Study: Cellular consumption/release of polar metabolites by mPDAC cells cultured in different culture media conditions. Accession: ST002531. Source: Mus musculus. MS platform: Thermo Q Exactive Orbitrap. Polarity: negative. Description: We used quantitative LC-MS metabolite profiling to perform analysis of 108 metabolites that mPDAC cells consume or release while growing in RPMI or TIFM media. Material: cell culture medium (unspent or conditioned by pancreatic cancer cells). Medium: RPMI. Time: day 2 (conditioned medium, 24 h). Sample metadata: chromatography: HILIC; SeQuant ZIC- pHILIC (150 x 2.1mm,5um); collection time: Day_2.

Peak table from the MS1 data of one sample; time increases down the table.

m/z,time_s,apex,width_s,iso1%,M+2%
423.982,893,2.3e4,10,-,-
138.021,893,1.9e4,8,-,-
234.930,894,2.7e4,88,-,-
215.965,895,2.0e4,15,-,-
115.004,896,3.4e4,7,-,-
423.941,896,2.1e4,52,-,-
159.514,897,3.4e4,5,-,-
114.935,901,1.2e5,57,-,-
115.004,901,3.7e4,6,-,-
104.004,901,3.5e4,6,-,-
290.896,902,1.6e5,52,-,-
314.933,902,2.0e4,28,-,-
159.570,902,2.0e4,79,-,-
293.893,903,2.4e4,17,-,-
350.364,903,2.0e4,83,-,-
115.005,905,4.0e4,18,-,-
103.702,905,1.9e4,18,-,-
291.896,906,3.9e4,52,-,-
638.045,906,2.9e4,31,-,-
99.926,907,2.7e4,22,-,-
312.852,907,2.3e4,24,-,-
94.994,908,1.7e5,8,-,-
260.930,908,2.1e4,12,-,-
236.872,908,2.1e4,42,-,-
369.874,909,2.2e4,54,-,-
492.561,909,1.9e4,54,-,-
159.511,912,3.6e4,20,-,-
194.915,912,3.6e4,34,-,-
104.004,912,3.3e4,13,-,-
115.921,912,2.0e4,7,-,-
364.892,912,1.9e4,30,-,-
95.985,912,1.9e4,19,-,-
131.084,914,7.6e4,37,-,-
194.898,914,4.7e4,32,-,-
143.917,914,3.6e4,46,-,-
118.934,914,2.7e4,48,-,-
257.927,914,2.3e4,45,-,-
638.021,914,2.2e4,10,-,-
118.928,915,6.3e4,59,-,-
368.874,917,6.9e4,51,-,-
352.861,917,4.4e4,23,-,-
135.946,918,5.2e4,23,-,-
197.905,918,4.3e4,28,-,-
94.978,919,9.5e4,14,-,-
194.899,919,4.9e4,51,-,-
133.925,919,2.0e4,33,-,-
428.841,920,5.2e4,51,-,-
176.896,920,3.4e4,46,-,-
94.994,921,1.7e5,12,-,-
274.883,921,1.0e5,63,-,-
351.863,921,7.7e4,39,-,-
270.891,921,7.3e4,43,-,-
446.852,921,4.1e4,43,-,-
99.926,921,2.7e4,22,-,-
115.922,921,2.4e4,12,-,-
159.894,921,2.4e4,34,-,-
360.891,921,1.9e4,20,-,-
423.934,921,1.9e4,25,-,-
94.978,923,9.2e4,16,-,-
115.005,923,3.5e4,4,-,-
553.817,923,2.5e4,5,-,-
523.381,923,1.9e4,36,-,-
463.832,923,1.9e4,19,-,-
242.875,924,1.9e4,59,-,-
121.042,924,1.9e4,11,-,-
520.813,925,2.1e4,7,-,-
865.183,926,2.3e4,30,-,-
138.021,926,2.0e4,29,-,-
83.037,926,1.9e4,23,-,-
158.945,928,2.1e4,46,-,-
115.004,929,3.7e4,23,-,-
429.840,929,2.0e4,45,-,-
146.047,929,1.9e4,18,-,-
112.938,930,8.5e4,16,-,-
335.000,930,2.3e4,8,-,-
328.882,930,1.9e4,10,-,-
189.078,930,1.9e4,53,-,-
116.960,931,2.3e4,47,-,-
140.967,932,2.0e4,41,-,-
638.035,934,3.0e4,11,-,-
380.865,934,2.0e4,17,-,-
194.954,934,1.9e4,45,-,-
94.994,935,1.8e5,7,-,-
520.813,936,2.0e4,10,-,-
172.952,937,5.0e4,44,-,-
224.918,937,2.3e4,44,-,-
112.041,937,1.9e4,41,-,-
77.015,938,5.2e4,15,-,-
115.921,938,2.2e4,24,-,-
239.873,938,1.9e4,57,-,-
136.045,940,3.5e4,28,-,-
865.173,940,2.0e4,7,-,-
424.006,942,3.0e4,7,-,-
553.803,942,2.1e4,6,-,-
128.998,942,1.9e4,39,-,-
94.994,943,1.6e5,6,-,-
331.002,943,2.0e4,67,-,-
100.005,943,1.9e4,12,-,-
94.972,944,2.9e4,34,-,-
312.852,944,2.0e4,39,-,-
105.039,944,2.0e4,12,-,-
200.988,947,2.0e4,58,-,-
334.898,948,2.3e4,41,-,-
166.959,949,7.7e4,91,-,-
376.863,949,1.9e4,56,-,-
154.961,949,1.9e4,16,-,-
133.993,951,2.1e4,25,-,-
221.157,951,1.9e4,17,-,-
260.876,953,3.8e4,16,-,-
118.943,953,2.0e4,18,-,-
238.894,954,2.1e5,22,-,-
252.926,957,3.0e4,32,-,-
474.845,957,2.7e4,27,-,-
662.393,957,2.2e4,30,-,-
668.045,957,2.1e4,10,-,-
80.917,958,4.2e4,65,-,-
318.861,959,5.5e4,16,-,-
335.023,960,2.2e4,9,-,-
156.956,963,1.9e4,50,-,-
94.994,964,2.0e5,16,-,-
316.850,964,2.1e4,44,-,-
423.940,964,1.9e4,32,-,-
865.186,966,2.2e4,29,-,-
115.004,968,4.3e4,15,-,-
154.089,968,2.5e4,16,-,-
398.828,968,2.5e4,18,-,-
334.994,968,2.0e4,10,-,-
194.898,968,2.0e4,13,-,-
340.994,969,1.9e4,38,-,-
94.990,970,5.0e4,7,-,-
159.505,972,3.6e4,23,-,-
172.967,975,3.2e4,7,-,-
